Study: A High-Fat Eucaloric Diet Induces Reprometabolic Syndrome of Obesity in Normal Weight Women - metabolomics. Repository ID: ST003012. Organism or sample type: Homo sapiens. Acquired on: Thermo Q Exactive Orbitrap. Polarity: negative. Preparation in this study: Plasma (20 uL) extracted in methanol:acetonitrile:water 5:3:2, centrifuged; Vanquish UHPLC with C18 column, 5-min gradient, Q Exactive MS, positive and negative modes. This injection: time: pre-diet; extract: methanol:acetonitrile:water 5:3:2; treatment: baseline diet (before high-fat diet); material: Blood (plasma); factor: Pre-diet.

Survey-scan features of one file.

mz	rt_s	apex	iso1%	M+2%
196.936	15	8.0e3	-	-
160.917	15	7.8e3	-	-
131.035	15	1.2e4	-	-
116.934	15	1.1e4	-	-
172.965	15	1.1e4	-	-
175.953	15	7.9e3	-	-
171.019	15	7.9e3	-	-
120.029	15	7.8e3	-	-
185.118	15	7.1e3	-	-
115.002	16	1.5e4	-	-
208.960	16	1.0e4	-	-
92.006	16	1.0e4	-	-
112.022	16	8.6e3	-	-
132.953	16	7.1e3	-	-
311.902	17	8.6e3	-	-
145.051	17	1.3e4	-	-
144.974	17	9.3e3	-	-
116.924	18	3.6e4	-	-
160.061	19	7.8e3	-	-
272.861	19	7.8e3	-	-
172.964	20	1.1e4	-	-
211.919	20	7.7e3	-	-
269.982	20	7.6e3	-	-
76.968	21	1.7e5	-	-
118.003	21	9.5e3	-	-
177.077	21	7.5e3	-	-
131.035	22	1.2e4	-	-
172.964	22	1.0e4	-	-
83.026	22	1.0e4	-	-
119.060	22	9.3e3	-	-
164.956	23	8.7e3	-	-
175.953	23	8.2e3	-	-
161.011	24	8.0e3	-	-
234.898	24	7.9e3	-	-
123.008	24	7.7e3	-	-
247.886	24	9.6e3	-	-
235.973	24	9.6e3	-	-
90.932	24	9.1e3	-	-
178.941	24	9.0e3	-	-
153.913	24	8.8e3	-	-
116.935	24	8.3e3	-	-
159.102	24	8.1e3	-	-
136.039	24	7.4e3	-	-
96.027	24	7.1e3	-	-
76.968	25	1.8e5	-	-
94.982	25	1.9e4	-	-
115.002	25	1.3e4	-	-
188.939	25	1.1e4	-	-
116.893	25	8.7e3	-	-
166.025	25	8.3e3	-	-
122.966	25	8.3e3	-	-
128.070	25	7.1e3	-	-
88.987	25	8.1e4	-	-
111.044	25	9.1e3	-	-
132.019	25	7.9e3	-	-
145.051	26	1.3e4	-	-
117.931	26	9.1e3	-	-
183.934	26	7.5e3	-	-
116.924	26	4.3e4	-	-
131.035	26	9.9e3	-	-
112.026	26	9.9e3	-	-
199.170	26	9.0e3	-	-
124.998	27	9.0e3	-	-
124.003	27	8.3e3	-	-
294.831	28	9.4e4	-	-
217.854	28	4.3e4	-	-
369.983	28	2.0e5	-	-
368.985	28	2.5e5	-	-
380.999	29	3.2e5	-	-
686.528	29	3.1e5	87	-
303.003	29	2.6e5	-	-
299.008	29	2.0e5	-	-
522.007	29	1.9e5	80	-
695.513	29	1.8e5	-	-
86.751	29	1.7e5	-	-
701.006	29	1.5e5	-	-
521.009	29	1.4e5	-	-
257.008	29	1.1e5	-	-
362.998	29	1.1e5	-	-
370.980	29	1.0e5	-	-
317.991	29	1.0e5	-	-
290.005	29	9.6e4	-	-
259.013	29	9.3e4	-	-
420.010	29	8.9e4	-	-
511.023	29	7.9e4	71	-
143.959	29	7.8e4	-	-
161.960	29	6.5e4	-	-
87.001	29	6.0e4	-	-
686.027	29	1.7e5	-	-
229.984	29	1.1e5	-	-
98.954	29	1.0e5	-	-
843.058	29	7.9e4	75	-
87.250	29	5.9e4	-	-
84.945	29	4.2e4	-	-
339.014	29	2.9e5	33	-
677.541	29	2.1e5	-	-
188.971	29	1.9e5	-	-
678.540	29	1.6e5	-	-
176.992	29	9.2e4	-	-
305.063	30	1.6e5	-	-
202.987	30	1.4e5	-	-
269.009	30	1.0e5	-	-
217.003	30	8.5e4	-	-
340.013	30	6.2e4	-	-
412.983	30	1.5e5	-	-
337.021	30	1.3e5	-	-
659.570	30	1.2e5	-	-
316.993	30	8.2e4	-	-
228.990	30	7.4e4	-	-
375.036	30	3.2e5	-	-
327.015	30	2.8e5	-	-
88.039	30	2.7e5	-	-
116.034	30	2.7e5	-	-
101.047	30	2.5e5	-	-
100.039	30	2.4e5	-	-
354.993	30	2.3e5	-	-
299.020	30	2.0e5	-	-
169.977	30	1.9e5	-	-
82.258	30	1.9e5	-	-
271.025	30	1.6e5	-	-
183.993	30	1.5e5	-	-
171.000	30	1.5e5	-	-
172.008	30	1.5e5	-	-
211.987	30	1.4e5	-	-
97.967	30	1.4e5	-	-
140.002	30	1.4e5	-	-
125.986	30	1.3e5	-	-
256.001	30	1.3e5	-	-
214.025	30	1.3e5	-	-
212.959	30	1.2e5	-	-
355.996	30	1.2e5	-	-
283.025	30	1.1e5	-	-
345.025	30	1.1e5	-	-
73.231	30	1.1e5	-	-
186.979	30	1.0e5	-	-
247.057	30	8.9e4	-	-
129.066	30	5.9e4	-	-
643.090	31	3.4e5	38	23
272.065	31	3.1e5	-	-
173.008	31	3.0e5	-	-
245.078	31	2.8e5	-	-
951.159	31	2.7e5	-	-
444.969	31	2.7e5	-	-
202.095	31	2.2e5	-	-
486.060	31	2.1e5	-	-
356.993	31	2.0e5	-	-
330.095	31	1.8e5	-	-
663.061	31	1.8e5	-	-
352.014	31	1.7e5	-	-
969.131	31	1.7e5	-	-
130.032	31	1.7e5	-	-
361.020	31	1.6e5	-	-
321.042	31	1.4e5	-	-
719.094	31	1.3e5	-	-
97.958	31	1.3e5	-	-
254.994	31	1.1e5	-	-
98.963	31	1.0e5	-	-
323.001	31	9.9e4	-	-
217.028	31	9.3e4	-	-
229.046	31	8.0e4	-	-
446.966	31	7.9e4	-	-
462.068	31	7.7e4	-	-
143.959	31	7.2e4	-	-
254.982	31	6.7e4	-	-
100.998	31	3.0e5	-	-
194.927	31	2.1e5	-	-
263.010	31	1.1e5	-	-
111.007	31	2.3e5	-	-
207.014	31	2.3e5	-	-
231.062	31	2.2e5	-	-
273.073	31	2.0e5	-	-
495.049	31	1.7e5	44	-
545.105	31	1.2e5	-	-
365.993	31	7.5e4	-	-
322.006	31	6.0e4	-	-
117.018	32	3.2e5	-	-
351.013	32	2.7e5	-	-
402.954	32	2.5e5	-	-
170.832	32	2.3e5	-	-
173.056	32	2.2e5	-	-
391.009	32	2.1e5	-	-
378.019	32	1.9e5	-	-
757.043	32	1.7e5	-	-
209.030	32	1.5e5	-	-
420.927	32	1.5e5	-	-
710.010	32	1.4e5	-	-
194.936	32	1.2e5	-	-
404.951	32	1.2e5	-	-
311.020	32	1.2e5	-	-
229.083	32	1.1e5	-	-
775.016	32	1.1e5	-	-
206.860	32	1.1e5	-	-
141.029	32	8.6e4	-	-
144.029	32	8.3e4	-	-
430.988	32	8.3e4	-	-
367.005	32	8.3e4	-	-
171.077	32	8.0e4	-	-
163.024	32	7.4e4	-	-
112.003	32	4.3e4	-	-
411.031	32	1.8e5	-	-
772.009	32	1.6e5	-	-
193.035	32	1.4e5	-	-
154.898	32	1.1e5	-	-
422.923	32	9.3e4	-	-
126.030	32	9.2e4	-	-
437.979	32	8.1e4	-	-
119.024	32	6.3e4	-	-
208.866	32	2.8e5	-	-
174.946	32	2.0e5	-	-
168.835	32	1.3e5	-	-
131.001	32	1.2e5	-	-
441.972	32	1.2e5	-	-
172.829	32	1.2e5	-	-
161.011	32	9.3e4	-	-
539.949	32	7.4e4	-	-
729.979	32	7.4e4	-	-
115.014	32	5.8e4	-	-
453.896	32	5.4e4	-	-
300.005	33	3.3e5	-	-
194.946	33	3.1e5	-	-
368.985	33	2.2e5	-	-
176.935	33	2.0e5	-	-
760.951	33	1.4e5	-	-
432.975	33	1.3e5	-	-
98.972	33	1.2e5	-	-
204.070	33	1.1e5	-	-
727.983	33	1.1e5	-	-
196.894	33	1.1e5	-	-
156.983	33	1.0e5	-	-
692.006	33	9.1e4	-	-
184.941	33	6.9e4	-	-
395.967	33	6.8e4	-	-
786.974	33	5.8e4	-	-
245.043	33	4.1e4	-	-
274.105	33	3.4e5	-	-
256.016	33	1.8e5	-	-
185.949	33	1.6e5	-	-
370.980	33	9.1e4	-	-
161.841	33	8.9e4	-	-
182.861	33	8.8e4	-	-
172.027	33	8.1e4	-	-
490.490	33	7.8e4	-	-
491.488	33	6.7e4	-	-
166.061	33	6.5e4	-	-
422.480	33	6.4e4	-	-
458.996	33	5.4e4	-	-
188.023	33	5.4e4	-	-
156.040	33	4.3e4	-	-
125.945	33	3.3e5	-	-
85.999	33	3.1e5	-	-
356.983	33	3.0e5	-	-
377.956	33	2.9e5	-	-
340.000	33	2.9e5	-	-
342.987	33	2.6e5	-	-
330.482	33	2.5e5	-	-
111.019	33	2.3e5	-	-
331.481	33	2.1e5	-	-
108.918	33	2.0e5	-	-
217.083	33	2.0e5	-	-
227.984	33	1.9e5	-	-
147.029	33	1.8e5	-	-
305.977	33	1.8e5	-	-
327.486	33	1.7e5	-	-
178.858	33	1.4e5	-	-
177.859	33	1.3e5	-	-
208.934	33	1.3e5	-	-
252.973	33	1.3e5	-	-
91.965	33	1.2e5	-	-
381.487	33	1.2e5	-	-
382.486	33	1.1e5	-	-
152.045	33	1.1e5	-	-
358.979	33	1.1e5	-	-
434.972	33	1.1e5	-	-
150.888	33	1.0e5	-	-
124.990	33	1.0e5	-	-
461.991	33	1.0e5	-	-
489.491	33	9.8e4	-	-
179.859	33	8.9e4	-	-
332.479	33	8.7e4	-	-
149.011	33	8.6e4	-	-
435.490	33	8.5e4	-	-
487.976	33	7.8e4	-	-
384.484	33	7.6e4	-	-
726.972	33	7.0e4	-	-
159.844	33	6.8e4	-	-
115.002	33	6.8e4	-	-
127.014	33	6.6e4	-	-
190.038	33	6.4e4	-	-
353.987	33	6.3e4	-	-
275.481	33	5.8e4	-	-
234.802	33	5.4e4	-	-
176.022	33	5.0e4	-	-
513.995	33	4.4e4	-	-
179.856	33	3.9e4	-	-
129.018	34	3.4e5	-	-
164.839	34	3.3e5	-	-
246.982	34	3.3e5	-	-
462.990	34	3.1e5	35	47
355.985	34	3.0e5	-	-
354.986	34	2.9e5	-	-
299.986	34	2.7e5	-	-
409.986	34	2.6e5	29	40
180.859	34	2.5e5	-	-
106.921	34	2.4e5	-	-
74.939	34	2.2e5	-	-
724.975	34	1.9e5	-	-
460.993	34	1.7e5	-	-
415.948	34	1.6e5	-	-
357.982	34	1.6e5	-	-
383.485	34	1.5e5	-	-
258.992	34	1.3e5	-	-
407.990	34	1.2e5	-	-
174.860	34	1.2e5	-	-
176.858	34	1.1e5	-	-
421.481	34	1.0e5	-	-
201.802	34	1.0e5	-	-
515.992	34	1.0e5	-	-
302.981	34	9.9e4	-	-
360.998	34	9.8e4	-	-
517.990	34	9.7e4	-	-
164.835	34	9.5e4	-	-
110.916	34	9.0e4	-	-
417.946	34	9.0e4	-	-
224.007	34	8.4e4	-	-
485.979	34	8.1e4	-	-
210.931	34	6.9e4	-	-
447.982	34	6.7e4	-	-
118.000	34	6.3e4	-	-
466.983	34	6.1e4	-	-
178.949	34	6.0e4	-	-
192.889	34	5.9e4	-	-
169.833	34	4.7e4	-	-
180.855	34	4.4e4	-	-
173.081	34	4.4e4	-	-
688.997	34	1.0e5	-	-
189.040	34	8.1e4	-	-
222.010	34	5.6e4	-	-
176.836	34	2.6e5	-	-
151.873	34	2.2e5	-	-
182.031	34	1.3e5	-	-
160.061	34	1.2e5	-	-
200.931	34	1.2e5	-	-
116.003	34	1.0e5	-	-
173.842	34	1.0e5	-	-
175.839	34	9.4e4	-	-
152.001	34	6.2e4	-	-
461.007	34	4.1e4	-	-
289.995	35	3.2e5	-	-
130.888	35	3.1e5	-	-
156.865	35	3.1e5	-	-
128.891	35	2.7e5	-	-
290.993	35	1.7e5	-	-
156.924	35	1.4e5	-	-
463.954	35	1.1e5	-	-
198.934	35	1.1e5	-	-
158.938	35	1.1e5	-	-
100.932	35	1.0e5	-	-
335.982	35	8.7e4	-	-
286.026	35	8.0e4	-	-
168.831	35	7.1e4	-	-
725.978	35	6.6e4	-	-
330.016	35	5.9e4	-	-
186.059	35	3.5e4	-	-
66.008	35	2.7e4	-	-
137.872	35	3.3e5	-	-
166.012	35	3.0e5	-	-
296.038	35	2.7e5	-	-
139.870	35	2.1e5	-	-
203.103	35	2.1e5	-	-
163.839	35	1.9e5	-	-
199.010	35	1.8e5	-	-
130.050	35	1.7e5	-	-
165.837	35	1.6e5	-	-
403.950	35	1.5e5	-	-
204.994	35	1.4e5	-	-
144.922	35	1.3e5	-	-
206.031	35	1.3e5	-	-
213.879	35	1.2e5	-	-
369.983	35	1.1e5	-	-
443.920	35	9.2e4	-	-
167.996	35	8.6e4	-	-
710.979	35	7.6e4	-	-
479.897	35	7.4e4	-	-
97.003	35	6.9e4	-	-
181.000	35	6.8e4	-	-
293.992	35	6.8e4	-	-
139.025	35	6.2e4	-	-
264.988	35	6.0e4	-	-
366.985	35	6.0e4	-	-
96.019	35	5.9e4	-	-
441.924	35	5.7e4	-	-
690.003	35	5.4e4	-	-
65.997	35	4.1e4	-	-
212.887	35	3.6e4	-	-
99.924	35	3.1e5	-	-
141.066	35	3.0e5	-	-
95.024	35	2.6e5	-	-
84.008	35	2.6e5	-	-
107.024	35	2.5e5	-	-
141.016	35	2.5e5	-	-
